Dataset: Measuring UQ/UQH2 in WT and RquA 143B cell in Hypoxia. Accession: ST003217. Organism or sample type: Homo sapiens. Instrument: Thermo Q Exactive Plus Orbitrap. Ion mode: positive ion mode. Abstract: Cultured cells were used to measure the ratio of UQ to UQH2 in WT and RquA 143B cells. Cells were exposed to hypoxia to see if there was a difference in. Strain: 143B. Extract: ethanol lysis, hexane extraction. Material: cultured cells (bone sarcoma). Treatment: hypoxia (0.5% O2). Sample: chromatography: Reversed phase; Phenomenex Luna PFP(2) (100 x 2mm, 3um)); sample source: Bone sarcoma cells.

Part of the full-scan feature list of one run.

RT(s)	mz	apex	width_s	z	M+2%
35	849.519	6.5e4	4	-	-
35	828.546	6.2e4	2	-	-
35	795.064	6.1e4	12	-	-
35	856.584	5.3e4	1	-	-
35	892.523	3.8e4	3	-	-
35	605.543	1.2e5	15	-	-
35	865.520	6.3e4	2	-	-
35	941.492	4.5e4	5	-	-
35	665.457	3.7e4	6	-	-
35	876.546	8.8e4	4	1	-
35	803.048	6.7e4	4	2	-
35	880.620	5.8e4	2	-	-
35	901.521	5.0e4	2	-	-
35	903.563	4.1e4	3	-	-
35	909.549	7.5e4	4	1	44
35	890.513	7.4e4	3	-	-
35	878.516	5.7e4	3	-	-
35	801.555	5.5e4	2	-	-
35	815.070	5.1e4	4	-	-
35	912.517	4.7e4	2	-	-
35	798.070	4.1e4	1	-	-
36	847.531	4.7e4	2	-	-
36	797.070	4.3e4	2	-	-
36	866.520	4.0e4	1	-	-
36	833.585	3.9e4	4	-	-
36	791.568	9.2e4	1	-	-
36	794.052	7.7e4	1	-	-
36	629.544	7.2e4	8	-	-
36	840.643	6.3e4	1	-	-
36	829.557	5.1e4	5	-	-
36	874.551	4.8e4	3	1	-
36	944.498	4.4e4	3	-	-
36	931.516	4.2e4	2	-	-
36	848.508	6.7e4	2	-	-
36	796.062	6.2e4	8	-	-
36	835.629	5.0e4	1	-	-
36	785.084	5.6e4	4	-	-
36	879.518	5.6e4	1	-	-
36	880.592	4.6e4	3	-	-
36	809.070	4.4e4	2	1	-
36	850.682	1.0e5	2	-	-
36	789.032	1.1e5	5	-	-
36	802.059	1.1e5	4	-	-
36	846.509	8.1e4	5	-	-
36	845.526	6.7e4	3	-	-
36	802.548	6.5e4	3	-	-
37	740.548	8.4e4	10	1	-
37	848.515	5.1e4	2	-	-
37	708.561	4.4e4	1	-	-
37	866.507	3.7e4	3	-	-
37	828.556	6.4e4	1	-	-
37	814.064	4.0e4	4	-	-
37	808.071	4.0e4	1	-	-
37	862.637	8.9e4	4	-	-
37	879.510	4.2e4	2	-	-
37	865.650	4.9e4	3	-	-
38	728.550	5.7e4	1	-	-
38	853.491	4.7e4	7	-	-
38	890.524	6.1e4	2	-	-
38	794.064	7.5e4	8	-	-
38	786.095	5.0e4	1	-	-
38	873.522	3.8e4	1	-	-
38	817.694	1.6e5	3	-	-
39	610.593	9.1e4	1	1	-
39	828.682	6.9e4	4	-	-
39	849.663	4.5e4	2	-	-
39	760.811	1.2e5	2	1	-
39	848.648	7.0e4	1	-	-
39	863.647	5.7e4	2	-	-
39	775.042	5.5e4	2	-	-
39	852.488	5.5e4	2	-	-
39	786.999	4.5e4	3	-	-
39	739.542	1.0e5	4	-	-
39	791.553	8.3e4	1	-	-
39	773.068	8.3e4	7	-	-
39	876.536	6.7e4	2	-	-
39	760.053	5.8e4	4	-	-
39	871.545	5.3e4	5	-	-
39	786.106	5.2e4	5	-	-
39	787.067	4.7e4	3	-	-
39	690.540	8.6e4	1	-	-
39	717.555	6.6e4	6	-	-
39	767.053	5.0e4	6	-	-
39	815.072	4.6e4	1	-	-
39	760.958	8.8e4	2	-	-
39	774.048	4.1e4	3	-	-
40	866.674	1.2e5	6	-	-
40	848.676	8.4e4	2	-	-
40	817.715	1.8e5	4	-	-
40	793.063	1.3e5	8	-	-
40	826.675	1.2e5	7	-	-
40	781.053	8.9e4	3	-	-
40	845.536	8.6e4	2	-	-
40	791.624	8.0e4	5	-	-
40	905.590	6.8e4	6	-	-
40	863.512	6.7e4	4	-	-
40	843.692	6.5e4	2	-	-
40	880.589	4.4e4	1	-	-
40	786.299	1.5e5	14	-	-
40	840.659	1.1e5	4	-	-
